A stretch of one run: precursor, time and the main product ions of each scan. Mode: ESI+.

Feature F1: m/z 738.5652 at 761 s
140.121; 4
184.077; 63
185.078; 8
233.108; 3
337.965; 3
484.337; 5
723.416; 3
726.715; 3
735.586; 3
738.564; 100

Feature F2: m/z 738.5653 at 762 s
98.990; 4
145.108; 4
184.076; 72
185.079; 8
186.082; 7
257.252; 5
461.164; 5
736.594; 4
736.834; 4
738.565; 100

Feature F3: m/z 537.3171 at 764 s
199.950; 10
213.053; 10
214.038; 9
242.950; 10
264.269; 9
282.288; 17
325.986; 10
401.091; 10
424.711; 10
537.317; 100

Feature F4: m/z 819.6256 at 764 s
138.055; 7
164.014; 6
168.067; 14
184.077; 21
186.080; 6
204.089; 8
233.930; 6
638.614; 6
657.641; 8
819.628; 100

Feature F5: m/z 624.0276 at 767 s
351.956; 2
393.966; 3
415.967; 3
455.982; 3
475.989; 3
477.983; 6
540.000; 16
558.009; 5
622.023; 100
624.026; 3

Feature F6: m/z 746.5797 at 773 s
135.114; 7
184.075; 100
265.256; 23
339.292; 8
341.309; 9
604.538; 6
605.556; 85
606.561; 26
607.567; 9
744.596; 6

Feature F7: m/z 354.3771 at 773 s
124.999; 9
183.990; 10
184.075; 28
185.082; 10
214.108; 9
264.275; 12
272.897; 9
284.300; 28
311.230; 11
354.380; 100

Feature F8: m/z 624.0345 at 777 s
393.971; 4
415.970; 2
455.988; 3
475.994; 3
477.988; 5
540.006; 13
558.017; 4
622.031; 100
624.033; 2

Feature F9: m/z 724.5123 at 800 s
135.114; 9
145.097; 10
203.173; 14
266.278; 12
279.260; 14
361.264; 100
362.270; 29
364.253; 42
365.257; 11
583.492; 13

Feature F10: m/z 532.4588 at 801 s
95.079; 8
104.998; 14
209.112; 9
215.122; 8
262.243; 10
395.221; 7
493.700; 7
497.271; 7
529.351; 7
532.456; 100

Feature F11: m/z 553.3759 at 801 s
184.885; 8
263.186; 14
264.258; 15
265.263; 8
282.273; 10
300.283; 13
313.174; 100
314.178; 15
315.172; 8
553.380; 36

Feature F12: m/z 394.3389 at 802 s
106.064; 1
134.093; 18
135.096; 2
170.091; 1
282.214; 1
322.245; 2
323.252; 4
324.257; 1
394.339; 100

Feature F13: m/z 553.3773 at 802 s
263.190; 24
264.267; 9
282.273; 11
300.285; 32
313.174; 100
314.179; 10
315.171; 27
318.293; 10
551.342; 10
553.377; 40

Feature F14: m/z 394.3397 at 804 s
134.094; 15
135.096; 2
282.214; 1
322.245; 2
323.254; 4
324.257; 1
394.339; 100

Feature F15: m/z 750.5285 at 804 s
131.082; 41
184.069; 48
203.177; 18
269.216; 18
361.267; 100
362.271; 25
387.283; 35
390.267; 38
606.550; 17
609.514; 17

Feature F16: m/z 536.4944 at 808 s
250.249; 10
251.251; 7
256.259; 5
262.248; 100
263.251; 23
264.262; 17
265.269; 5
280.258; 24
282.269; 6
518.490; 5

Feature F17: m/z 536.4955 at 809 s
250.248; 8
252.263; 8
262.248; 100
263.252; 21
264.263; 19
280.259; 25
281.262; 13
282.278; 6
518.495; 7
534.321; 4

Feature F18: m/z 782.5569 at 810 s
146.979; 17
184.071; 100
185.073; 8
575.496; 4
597.476; 10
598.477; 6
721.465; 7
722.472; 6
780.538; 15
782.555; 9

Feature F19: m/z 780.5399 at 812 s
146.979; 29
184.070; 100
185.071; 7
575.494; 9
576.497; 7
597.475; 22
598.478; 9
721.467; 11
722.474; 8
780.538; 22

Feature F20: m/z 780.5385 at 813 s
124.996; 5
146.980; 48
184.070; 100
185.074; 6
575.493; 14
597.477; 33
598.479; 10
721.465; 20
722.470; 8
780.539; 29

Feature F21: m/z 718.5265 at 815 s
157.157; 9
175.176; 9
184.070; 62
185.070; 11
240.238; 10
282.277; 11
577.505; 100
578.512; 30
578.597; 12
579.513; 20

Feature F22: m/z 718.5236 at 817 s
123.113; 11
135.112; 10
184.070; 69
265.247; 13
313.266; 10
575.488; 10
577.509; 100
577.648; 9
578.510; 60
579.509; 24

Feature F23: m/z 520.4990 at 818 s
121.094; 15
250.247; 55
252.260; 23
256.256; 20
264.263; 100
265.266; 58
266.272; 16
282.274; 34
368.130; 14
520.491; 17

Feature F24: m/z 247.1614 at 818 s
100.953; 11
107.057; 30
108.065; 10
118.964; 11
124.085; 100
125.085; 20
148.084; 64
158.978; 10
165.111; 27
245.147; 10

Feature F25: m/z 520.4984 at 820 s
91.055; 10
96.079; 16
109.100; 9
250.249; 26
252.267; 14
264.263; 100
265.266; 35
268.265; 15
282.275; 26
506.476; 15

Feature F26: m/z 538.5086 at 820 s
252.263; 16
253.266; 3
256.261; 4
262.247; 4
264.263; 100
265.267; 23
266.269; 3
282.273; 14
283.276; 4
520.497; 3

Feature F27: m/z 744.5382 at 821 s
135.116; 17
184.071; 72
186.112; 10
247.239; 30
337.261; 14
601.504; 16
603.525; 100
604.522; 68
605.532; 23
606.532; 13

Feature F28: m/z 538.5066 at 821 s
252.264; 13
253.269; 3
256.259; 2
264.263; 100
265.267; 20
266.273; 2
282.273; 17
283.278; 4
502.488; 2
520.496; 4

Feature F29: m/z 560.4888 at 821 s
98.066; 7
138.092; 7
139.119; 8
239.155; 7
258.140; 6
325.375; 8
391.375; 7
519.247; 6
557.371; 6
560.488; 100

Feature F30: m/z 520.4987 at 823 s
109.097; 3
252.263; 12
253.267; 3
264.263; 100
265.267; 24
282.272; 19
283.276; 5

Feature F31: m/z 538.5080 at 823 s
252.263; 11
253.267; 2
264.264; 100
265.267; 18
282.273; 16
283.276; 3
520.497; 2

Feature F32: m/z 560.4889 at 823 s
113.066; 3
123.077; 3
125.020; 2
198.036; 2
237.072; 2
398.656; 2
461.323; 3
503.175; 2
504.531; 2
560.489; 100

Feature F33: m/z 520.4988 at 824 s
95.083; 2
252.263; 12
256.261; 2
264.263; 100
265.266; 21
266.266; 3
282.273; 20
283.276; 5
520.494; 3

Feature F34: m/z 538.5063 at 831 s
252.263; 12
256.257; 5
264.263; 100
265.266; 18
266.275; 3
282.272; 14
283.274; 4
284.288; 4
520.494; 3
522.512; 4

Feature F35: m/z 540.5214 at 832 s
252.261; 12
256.256; 8
264.262; 100
265.265; 26
266.274; 5
282.272; 20
283.276; 4
284.287; 10
522.511; 10
523.514; 4

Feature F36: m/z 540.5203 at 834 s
252.261; 12
256.256; 13
264.262; 100
265.265; 24
266.277; 17
282.272; 16
283.272; 7
284.287; 20
285.292; 8
522.508; 15

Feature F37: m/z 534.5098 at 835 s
79.894; 6
237.880; 5
256.257; 6
264.262; 100
270.260; 5
278.280; 8
280.252; 5
282.273; 33
449.203; 5
520.500; 5

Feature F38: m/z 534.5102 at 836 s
147.112; 7
252.263; 16
256.256; 10
264.261; 100
282.270; 24
282.303; 11
296.288; 6
375.162; 6
520.494; 8
531.391; 6

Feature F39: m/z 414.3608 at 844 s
116.054; 8
174.102; 9
224.069; 8
225.087; 11
231.920; 8
256.804; 9
308.121; 8
355.220; 8
371.244; 9
414.359; 100

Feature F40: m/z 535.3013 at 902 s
168.883; 14
170.074; 17
176.054; 13
177.155; 12
211.018; 13
263.046; 12
367.129; 14
533.320; 18
533.454; 20
535.299; 100

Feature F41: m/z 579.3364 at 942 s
103.884; 11
173.982; 12
281.748; 12
315.970; 12
317.102; 12
327.216; 10
453.191; 12
510.306; 11
551.294; 10
579.336; 100

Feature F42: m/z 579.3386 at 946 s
134.996; 14
140.054; 15
273.178; 15
327.226; 29
327.257; 15
343.211; 17
373.223; 21
443.131; 15
577.227; 15
579.338; 100

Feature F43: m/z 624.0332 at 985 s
393.970; 3
475.993; 3
477.988; 5
540.005; 12
558.016; 4
622.029; 100
624.035; 3

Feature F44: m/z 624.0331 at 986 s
393.969; 3
455.985; 2
475.993; 3
477.988; 6
540.006; 13
558.015; 5
622.029; 100
624.030; 3

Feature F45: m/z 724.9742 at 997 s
129.101; 21
248.894; 19
582.004; 20
602.017; 19
681.953; 21
683.952; 25
701.961; 100
702.964; 24
703.955; 24
711.955; 23

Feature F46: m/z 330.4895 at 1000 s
172.861; 69
190.872; 99
200.869; 22
202.870; 32
208.882; 100
218.866; 24
226.892; 57
246.863; 29
264.871; 30
282.884; 27

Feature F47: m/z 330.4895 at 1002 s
172.863; 63
190.872; 100
200.864; 44
201.868; 32
202.873; 36
208.882; 53
226.891; 36
236.873; 19
246.863; 32
264.871; 42

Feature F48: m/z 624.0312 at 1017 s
393.969; 3
413.975; 2
415.971; 2
455.986; 3
475.992; 4
477.987; 6
540.005; 13
558.015; 4
622.028; 100
624.031; 2

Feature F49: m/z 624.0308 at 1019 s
393.968; 3
455.985; 2
475.992; 3
477.987; 5
540.004; 11
558.013; 4
622.029; 100
624.031; 2

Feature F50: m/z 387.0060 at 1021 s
113.962; 23
115.958; 100
133.968; 20
166.842; 19
210.835; 17
247.930; 19
279.779; 15
295.976; 17
316.985; 18
355.949; 23

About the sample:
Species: Homo sapiens
MS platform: maXis
Study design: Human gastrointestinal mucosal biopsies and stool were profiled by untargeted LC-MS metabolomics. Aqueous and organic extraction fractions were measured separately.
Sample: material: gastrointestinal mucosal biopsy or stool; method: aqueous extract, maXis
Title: Human dataset
Accession: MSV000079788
